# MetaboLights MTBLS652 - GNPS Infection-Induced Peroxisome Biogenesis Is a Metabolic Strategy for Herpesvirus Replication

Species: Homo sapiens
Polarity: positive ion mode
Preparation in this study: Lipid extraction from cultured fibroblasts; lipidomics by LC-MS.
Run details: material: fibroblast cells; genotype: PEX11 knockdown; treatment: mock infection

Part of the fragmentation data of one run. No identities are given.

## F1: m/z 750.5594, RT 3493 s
732.297:100 494.473:67 704.051:56 584.167:37 522.623:34 718.543:23 524.010:19 673.012:17 562.171:16 259.160:16

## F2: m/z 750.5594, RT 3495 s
494.225:100 732.352:92 522.447:80 704.029:66 512.350:39 583.944:37 626.154:17 686.963:14 568.073:14 540.340:13

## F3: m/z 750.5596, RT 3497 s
732.376:100 494.396:52 522.409:30 512.226:20 704.130:18 733.643:18 650.548:13 609.834:11 705.006:10 711.921:10

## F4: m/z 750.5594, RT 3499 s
732.345:100 584.163:84 494.389:70 524.075:43 704.010:35 442.194:25 705.201:24 522.448:21 540.283:15 410.287:14

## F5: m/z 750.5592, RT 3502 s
732.429:100 703.811:74 522.277:61 524.192:36 733.185:35 562.048:33 663.336:33 568.164:31 494.559:28 690.381:24

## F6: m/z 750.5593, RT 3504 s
732.667:100 583.890:55 522.280:41 703.831:27 633.315:22 731.993:21 687.001:15 564.429:14 729.833:13 360.793:12

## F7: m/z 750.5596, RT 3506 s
732.538:100 494.461:92 705.072:88 584.036:88 733.143:68 364.149:55 663.352:43 390.332:42 522.572:39 643.486:37

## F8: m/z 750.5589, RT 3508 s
732.563:100 651.172:66 522.363:66 705.184:64 703.986:50 494.444:35 713.901:28 711.674:23 584.008:22 662.965:21

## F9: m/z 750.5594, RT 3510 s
732.577:100 561.964:53 584.175:50 731.792:48 385.009:21 733.924:21 552.874:19 494.316:19 390.008:19 570.541:18

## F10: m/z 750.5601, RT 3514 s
732.255:100 584.105:52 705.148:44 703.834:43 732.852:30 364.338:17 713.831:16 664.372:16 291.150:15 729.958:14

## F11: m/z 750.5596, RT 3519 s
703.883:100 584.037:94 715.434:48 732.457:43 662.783:42 714.511:41 713.459:25 364.153:21 632.284:20 360.956:19

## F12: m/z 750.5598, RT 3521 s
704.236:100 583.993:72 705.321:45 663.143:41 687.116:35 538.488:27 669.163:25 358.922:25 703.407:25 695.941:24

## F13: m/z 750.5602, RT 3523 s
732.408:100 584.239:67 704.006:62 705.169:46 714.332:45 731.818:33 663.157:30 393.665:29 650.693:26 390.096:22

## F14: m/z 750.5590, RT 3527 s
703.840:100 584.008:71 524.249:59 715.514:55 733.040:41 713.958:40 604.252:29 633.296:28 708.286:27 687.070:26

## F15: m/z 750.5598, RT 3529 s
703.997:100 584.055:89 732.474:54 390.150:47 562.179:36 644.792:29 614.869:26 712.004:25 686.954:24 729.623:21

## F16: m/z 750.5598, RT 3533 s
584.050:100 687.575:46 704.918:44 732.434:40 690.210:29 709.385:23 704.072:22 663.177:20 673.373:19 385.130:16

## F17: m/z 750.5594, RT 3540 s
704.240:100 584.073:50 703.522:42 705.162:39 732.453:37 607.080:30 390.323:24 482.337:22 731.032:21 632.966:18

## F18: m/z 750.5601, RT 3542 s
703.949:100 583.953:58 732.249:31 390.258:30 696.243:23 669.339:23 705.342:23 718.186:22 490.999:20 561.987:18

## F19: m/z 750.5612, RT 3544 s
584.212:100 731.771:92 703.795:54 730.177:26 562.133:23 567.787:16 663.094:15 732.851:14 543.131:12 300.947:10

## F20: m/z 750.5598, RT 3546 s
584.014:100 732.940:58 703.833:55 732.428:52 414.483:45 390.207:37 697.984:33 662.354:33 597.074:28 562.249:25

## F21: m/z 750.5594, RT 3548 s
732.193:100 687.285:52 390.190:41 704.022:41 584.153:36 562.196:20 585.420:16 494.408:16 437.123:16 708.112:16

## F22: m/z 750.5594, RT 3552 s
732.469:100 703.854:71 733.209:47 705.178:47 663.123:39 679.395:31 623.121:29 364.079:24 578.075:23 569.044:22

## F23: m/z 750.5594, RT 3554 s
732.512:100 663.037:88 584.005:40 687.212:36 554.080:35 731.902:32 703.640:31 392.370:29 718.531:28 621.296:26

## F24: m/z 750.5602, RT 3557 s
703.914:100 663.108:98 732.432:92 640.885:63 434.857:49 390.129:48 699.005:44 637.586:42 709.175:41 638.495:40

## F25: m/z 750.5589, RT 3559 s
703.795:100 663.288:75 732.648:33 730.076:31 584.060:29 705.499:27 390.336:25 266.079:22 690.256:22 740.204:21

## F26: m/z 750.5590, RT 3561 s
703.947:100 390.235:74 663.327:66 638.394:55 732.234:47 732.935:43 687.018:41 652.904:29 704.870:25 524.375:25

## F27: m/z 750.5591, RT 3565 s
732.391:100 703.983:98 584.170:56 524.184:37 728.560:32 730.012:31 390.221:27 733.071:27 646.164:20 643.750:19

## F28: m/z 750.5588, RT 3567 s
703.767:100 584.071:82 390.301:51 603.913:28 705.247:26 716.535:26 732.544:25 688.996:23 638.598:20 434.882:20

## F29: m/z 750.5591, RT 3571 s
703.915:100 732.215:57 584.193:39 490.281:27 663.069:25 732.819:23 535.365:22 502.035:21 629.229:19 562.172:19

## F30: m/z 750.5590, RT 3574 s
584.246:100 732.391:62 733.132:52 705.203:31 703.899:30 390.414:30 463.286:24 681.645:17 364.120:17 613.178:16

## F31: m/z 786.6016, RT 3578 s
768.784:100 768.244:49 632.818:32 726.713:21 739.694:21 352.040:20 629.375:19 613.523:19 749.941:17 728.862:17

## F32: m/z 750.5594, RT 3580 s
732.261:100 706.875:58 708.007:56 704.006:49 524.141:36 584.255:34 705.186:33 663.176:29 392.161:29 502.530:24

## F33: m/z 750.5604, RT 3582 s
732.290:100 704.228:42 414.884:31 583.909:30 416.968:25 689.567:25 714.228:24 599.741:19 708.792:19 512.334:16

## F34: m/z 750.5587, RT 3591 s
703.950:100 732.510:85 584.211:62 716.510:47 705.416:37 613.956:27 733.082:22 607.237:21 364.041:21 357.957:19

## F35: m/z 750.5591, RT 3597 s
703.713:100 732.441:76 705.094:42 704.243:35 607.306:34 547.396:23 629.029:16 614.776:15 615.469:15 729.919:14

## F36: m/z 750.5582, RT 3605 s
704.130:100 703.439:52 392.069:51 583.864:35 716.596:33 422.412:26 607.361:25 628.831:25 732.467:23 389.043:22

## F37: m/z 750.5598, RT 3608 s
703.758:100 732.220:51 663.206:28 492.754:22 713.982:20 598.790:20 684.538:17 385.124:17 524.389:16 657.714:16

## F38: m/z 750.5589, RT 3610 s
584.201:100 732.167:88 703.765:80 364.243:64 524.135:59 651.248:46 715.224:39 732.727:37 389.946:36 417.740:27

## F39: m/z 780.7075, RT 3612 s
509.194:100 535.298:57 507.155:45 495.335:41 521.184:32 762.787:31 537.163:21 549.297:18 481.182:16 577.276:13

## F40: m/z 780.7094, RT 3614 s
509.396:100 521.310:48 535.391:43 495.261:38 534.859:33 762.850:27 481.367:24 537.513:21 507.146:19 711.962:19

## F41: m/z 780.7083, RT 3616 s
509.273:100 763.107:54 507.358:32 535.270:32 495.390:25 521.315:21 481.347:15 537.213:14 577.408:13 563.096:11

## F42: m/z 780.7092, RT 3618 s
509.417:100 535.287:58 495.201:56 763.336:48 507.145:40 521.321:40 481.305:31 549.350:23 762.716:21 563.108:18

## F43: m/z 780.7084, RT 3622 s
509.357:100 535.256:91 507.277:62 495.283:56 563.305:46 481.385:35 577.235:31 537.360:30 521.245:27 508.828:27

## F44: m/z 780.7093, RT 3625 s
535.233:100 563.237:56 481.406:42 509.435:40 521.397:36 495.267:34 507.382:27 549.392:27 762.898:25 508.776:21

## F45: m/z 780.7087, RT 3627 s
535.244:100 509.244:51 563.374:37 521.383:31 507.354:27 481.273:27 763.126:27 495.261:26 577.546:20 467.235:13

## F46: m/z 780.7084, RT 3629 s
509.339:100 535.202:77 507.229:68 563.229:55 521.239:49 495.216:40 481.276:37 549.194:31 733.933:18 763.341:15

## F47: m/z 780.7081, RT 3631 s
535.247:100 509.277:99 763.204:82 507.223:82 481.300:78 495.393:51 521.055:47 563.269:42 577.420:31 549.182:26

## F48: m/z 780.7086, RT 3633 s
535.149:100 509.333:53 507.225:48 481.331:41 549.361:39 495.271:39 577.453:25 763.388:23 563.411:22 521.438:19

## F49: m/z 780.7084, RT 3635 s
509.410:100 763.354:92 535.200:83 495.313:78 481.206:63 577.377:49 521.328:48 563.364:48 507.323:35 305.112:21

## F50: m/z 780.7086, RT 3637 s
509.220:100 535.337:79 495.254:56 481.313:50 521.316:48 507.306:48 563.291:32 763.269:25 523.283:21 577.491:16

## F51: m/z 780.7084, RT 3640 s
535.274:100 521.357:80 509.234:77 481.309:71 507.116:63 763.276:52 577.220:44 495.270:40 549.198:27 762.608:25

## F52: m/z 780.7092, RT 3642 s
535.219:100 481.314:83 509.370:68 495.273:66 507.257:65 521.336:59 563.347:46 523.208:33 577.381:30 762.586:24

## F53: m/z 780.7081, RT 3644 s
535.307:100 509.308:77 507.239:72 495.323:69 481.222:50 577.368:43 762.992:37 563.264:37 521.007:29 523.410:28

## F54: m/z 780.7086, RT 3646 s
509.344:100 535.107:69 507.239:59 481.472:57 521.388:41 495.263:33 563.116:26 763.005:25 577.353:20 523.534:17

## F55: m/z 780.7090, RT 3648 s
535.318:100 509.368:99 495.242:82 507.320:80 481.327:77 563.359:68 763.133:48 681.885:37 534.647:35 762.224:30

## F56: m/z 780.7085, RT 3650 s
762.909:100 495.339:98 481.204:83 507.353:79 521.353:79 535.259:74 509.191:49 563.190:29 549.289:24 591.659:16

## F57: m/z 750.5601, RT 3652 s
584.059:100 730.196:77 390.375:53 732.234:51 726.976:43 687.076:28 704.197:27 377.160:25 663.543:22 546.778:21

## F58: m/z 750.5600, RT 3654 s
583.929:100 703.913:100 390.140:50 732.307:43 708.134:27 303.972:15 690.225:14 612.279:13 701.945:13 576.279:13

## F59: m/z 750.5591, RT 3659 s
703.958:100 731.940:94 583.970:50 663.188:49 524.408:48 704.890:39 390.161:30 542.698:25 669.403:25 578.794:23

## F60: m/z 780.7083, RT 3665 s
507.187:100 523.300:97 763.051:97 535.423:86 509.289:84 563.254:43 495.307:38 521.189:36 537.085:31 682.092:30

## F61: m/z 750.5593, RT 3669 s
584.235:100 732.174:89 732.897:62 705.504:51 632.917:38 651.651:37 706.204:33 528.795:32 704.095:32 390.249:31

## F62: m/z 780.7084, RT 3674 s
509.265:100 535.276:89 507.281:60 523.331:43 521.416:28 537.240:24 520.910:22 495.371:15 475.378:15 763.583:15

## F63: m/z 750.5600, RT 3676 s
732.419:100 584.021:83 697.468:60 663.067:41 432.787:39 650.982:38 704.129:37 364.056:37 673.379:25 607.033:24

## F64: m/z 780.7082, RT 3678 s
509.300:100 535.338:79 523.291:68 521.192:49 507.398:36 506.889:34 495.148:30 762.672:21 763.252:13 537.510:11

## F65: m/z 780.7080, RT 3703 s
509.227:100 523.289:72 535.206:57 507.189:55 537.362:53 521.193:52 495.292:27 762.247:25 681.183:24 763.012:22

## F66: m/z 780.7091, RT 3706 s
509.283:100 523.296:95 535.243:76 507.253:67 537.307:67 763.137:52 521.344:34 495.111:27 549.538:20 713.048:9

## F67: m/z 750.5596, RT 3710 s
704.037:100 584.147:76 732.609:55 726.677:46 597.319:43 525.258:32 570.078:32 651.146:26 645.779:20 616.115:19

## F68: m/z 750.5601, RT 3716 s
732.232:100 703.735:83 562.395:58 733.192:35 663.087:27 414.408:22 704.241:22 494.706:20 584.106:20 368.320:17

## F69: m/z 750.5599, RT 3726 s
651.144:100 390.122:68 732.377:64 733.227:64 524.043:61 731.657:50 663.061:45 359.068:41 704.162:40 583.885:40

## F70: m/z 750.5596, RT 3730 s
732.376:100 704.510:48 733.223:45 703.707:40 584.291:40 390.316:37 705.198:31 607.236:26 662.918:24 575.083:21

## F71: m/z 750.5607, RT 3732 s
703.798:100 732.224:79 663.124:40 713.730:27 614.969:24 686.954:19 584.239:19 715.005:19 583.466:15 596.765:15

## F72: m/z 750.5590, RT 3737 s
732.714:100 584.000:88 704.041:61 731.938:48 681.486:34 689.957:24 562.337:22 731.120:22 390.254:20 380.210:17

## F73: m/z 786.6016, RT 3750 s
687.869:100 769.399:60 740.010:43 768.789:39 601.403:37 743.656:30 651.247:29 719.392:28 668.338:28 678.720:23

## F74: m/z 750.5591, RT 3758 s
584.104:100 732.219:97 479.335:40 632.663:39 568.088:32 703.664:28 681.906:23 687.378:22 585.226:22 643.119:21

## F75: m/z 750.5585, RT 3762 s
584.062:100 732.275:45 475.722:36 704.067:35 705.004:28 430.094:26 703.510:22 612.430:21 732.923:18 729.843:16

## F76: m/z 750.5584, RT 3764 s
732.114:100 703.890:48 651.689:37 662.595:33 724.422:32 642.212:31 627.414:30 650.954:28 583.759:28 524.172:28

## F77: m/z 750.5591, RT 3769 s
732.145:100 703.954:92 584.019:67 705.411:53 663.256:37 721.119:29 557.074:29 638.405:26 649.203:22 382.332:21

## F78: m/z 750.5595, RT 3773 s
732.278:100 703.996:99 679.040:49 632.845:34 663.249:32 683.741:31 596.332:24 417.240:21 584.133:21 524.086:20

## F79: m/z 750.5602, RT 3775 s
583.848:100 732.621:86 703.836:85 663.258:54 614.790:21 692.699:21 649.415:19 617.055:18 390.285:17 433.845:17

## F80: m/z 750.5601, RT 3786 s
703.881:100 668.980:33 584.038:31 642.210:27 627.506:26 732.903:26 703.110:25 632.892:21 651.073:20 557.334:20

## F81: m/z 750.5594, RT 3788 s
704.123:100 732.570:51 687.136:42 713.839:40 524.018:35 663.073:28 712.082:25 733.291:24 584.996:23 720.295:22

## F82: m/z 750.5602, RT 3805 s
732.789:100 584.043:56 703.874:55 633.309:24 356.940:22 451.289:18 585.124:18 523.972:17 708.782:15 705.212:12

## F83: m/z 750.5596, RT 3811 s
704.041:100 584.150:79 731.897:30 732.707:25 700.572:19 678.702:19 687.626:19 705.382:18 722.203:17 708.203:17

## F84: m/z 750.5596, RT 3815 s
703.871:100 732.470:97 663.281:45 689.089:29 726.793:28 722.950:27 523.992:27 386.917:23 587.471:22 658.028:19

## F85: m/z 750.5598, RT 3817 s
704.010:100 584.211:64 732.510:39 669.077:29 723.005:26 693.041:25 524.336:24 454.706:23 562.199:23 712.113:22

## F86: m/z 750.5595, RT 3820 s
704.049:100 584.121:39 732.381:27 705.293:24 632.894:21 714.734:19 645.010:16 733.196:15 686.122:14 691.462:13

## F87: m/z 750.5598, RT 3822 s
703.926:100 583.990:79 524.170:35 705.295:35 732.580:30 575.235:26 390.460:22 584.500:22 419.193:22 682.210:20

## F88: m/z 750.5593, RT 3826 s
703.784:100 732.406:62 584.091:54 705.213:32 687.407:28 390.204:17 689.504:15 629.030:15 708.871:14 732.996:13

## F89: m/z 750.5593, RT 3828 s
584.064:100 732.636:97 390.241:75 730.178:59 452.317:53 703.958:51 714.453:34 601.421:29 698.668:27 665.114:22

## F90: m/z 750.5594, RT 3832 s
732.729:100 704.002:93 633.096:55 390.106:39 584.207:37 686.989:31 642.009:30 663.343:29 581.293:24 650.946:23

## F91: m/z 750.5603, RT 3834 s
732.384:100 703.843:78 651.027:33 584.140:30 687.405:28 633.165:23 704.923:22 597.539:16 525.118:14 663.463:14

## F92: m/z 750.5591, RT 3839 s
703.911:100 732.353:79 390.215:64 524.191:25 633.139:22 714.314:22 561.889:21 686.957:19 707.449:18 291.004:17

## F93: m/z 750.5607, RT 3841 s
731.859:100 732.424:77 703.963:50 584.150:42 390.354:36 732.934:32 705.153:30 686.817:23 669.447:21 663.281:20

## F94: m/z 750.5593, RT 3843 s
704.087:100 732.277:50 584.163:35 390.302:33 705.180:29 650.911:27 733.131:26 615.259:25 731.336:22 663.207:20

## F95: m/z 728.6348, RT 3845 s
390.236:100 562.158:53 709.944:16 681.909:16 339.241:15 642.000:14 599.605:13 700.297:12 709.079:11 389.729:11

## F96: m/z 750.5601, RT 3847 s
732.602:100 703.875:62 584.050:46 731.668:39 663.108:35 390.065:24 524.072:22 705.629:19 505.538:15 694.370:15

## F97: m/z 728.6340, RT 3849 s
390.188:100 562.075:37 361.283:35 710.360:24 440.880:16 709.507:15 718.651:14 647.204:11 383.238:11 577.295:9

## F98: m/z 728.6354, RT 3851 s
390.169:100 361.254:35 598.694:34 339.165:22 711.179:19 704.831:15 669.411:14 597.571:11 657.498:10 566.084:9

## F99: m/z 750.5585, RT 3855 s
703.808:100 732.655:75 562.024:51 729.923:49 663.294:48 687.355:33 704.496:32 584.211:31 714.214:24 390.403:22

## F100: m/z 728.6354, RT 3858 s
390.201:100 660.899:37 562.303:28 599.487:26 292.230:20 710.508:20 598.460:18 361.369:17 682.209:16 524.142:16

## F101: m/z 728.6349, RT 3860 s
390.186:100 598.249:39 361.336:36 562.126:32 339.135:20 599.512:19 718.863:15 711.070:14 383.451:12 615.704:11

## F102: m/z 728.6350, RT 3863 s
598.578:100 390.158:99 710.177:91 562.049:88 361.224:66 669.102:36 339.210:26 599.161:22 455.164:20 551.006:18

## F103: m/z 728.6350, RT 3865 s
390.255:100 711.110:50 361.176:45 562.029:43 598.394:21 524.070:21 339.212:21 710.422:16 686.859:15 599.497:15

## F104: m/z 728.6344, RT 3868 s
390.261:100 598.749:30 562.149:20 610.868:13 383.403:12 711.118:12 361.281:11 685.996:9 609.246:8 627.702:7

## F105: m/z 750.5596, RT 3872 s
732.499:100 703.748:73 584.398:53 681.449:37 733.482:30 598.906:29 392.243:26 524.156:26 729.660:26 659.206:21

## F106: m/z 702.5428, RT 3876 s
364.213:100 390.105:66 339.272:17 684.470:17 685.197:16 655.947:13 644.034:9 227.074:8 573.328:8 585.216:7

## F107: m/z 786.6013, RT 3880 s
769.188:100 687.736:85 768.089:36 650.203:29 569.158:29 521.287:21 332.962:20 717.636:20 766.042:18 563.209:18

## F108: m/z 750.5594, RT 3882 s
703.883:100 732.524:87 562.129:58 584.094:44 650.947:32 390.277:31 704.549:26 705.147:26 575.341:21 714.067:18

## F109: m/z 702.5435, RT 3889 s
364.093:100 390.181:54 684.084:13 655.787:11 684.916:10 340.806:8 292.234:7 665.926:6 444.530:6 675.830:6

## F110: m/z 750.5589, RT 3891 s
703.862:100 584.008:62 689.954:22 390.171:21 732.208:19 669.367:14 356.869:13 547.374:12 524.336:12 692.539:11

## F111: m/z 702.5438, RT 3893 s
364.104:100 390.167:40 684.099:30 684.856:21 266.265:15 339.115:13 524.098:7 655.873:6 503.204:5 690.537:5

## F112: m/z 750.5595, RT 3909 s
705.163:100 651.016:72 687.248:71 583.961:54 561.664:47 663.040:42 546.070:28 650.369:26 587.036:23 715.130:23

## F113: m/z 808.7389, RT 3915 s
509.301:100 549.314:96 563.427:85 791.223:84 790.218:55 537.477:50 535.264:38 547.227:36 625.349:25 577.353:25

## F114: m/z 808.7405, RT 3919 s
509.259:100 563.328:77 549.201:72 524.488:50 790.447:49 535.379:49 521.252:33 523.260:28 537.557:26 577.075:23

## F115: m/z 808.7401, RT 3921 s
509.339:100 537.206:50 563.416:49 549.344:43 577.385:28 521.319:19 535.382:17 791.002:13 688.123:13 522.327:12

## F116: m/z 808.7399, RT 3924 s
509.323:100 549.265:87 577.295:81 535.212:61 563.402:52 523.233:39 524.454:29 537.343:27 520.997:25 789.905:21

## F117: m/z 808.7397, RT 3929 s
509.333:100 549.268:55 563.285:50 535.102:50 537.318:50 577.162:39 790.294:35 761.841:30 790.839:18 520.992:17

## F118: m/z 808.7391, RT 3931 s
509.333:100 549.332:38 537.273:37 563.235:30 577.466:23 535.276:16 521.420:16 710.047:8 761.583:7 790.544:6
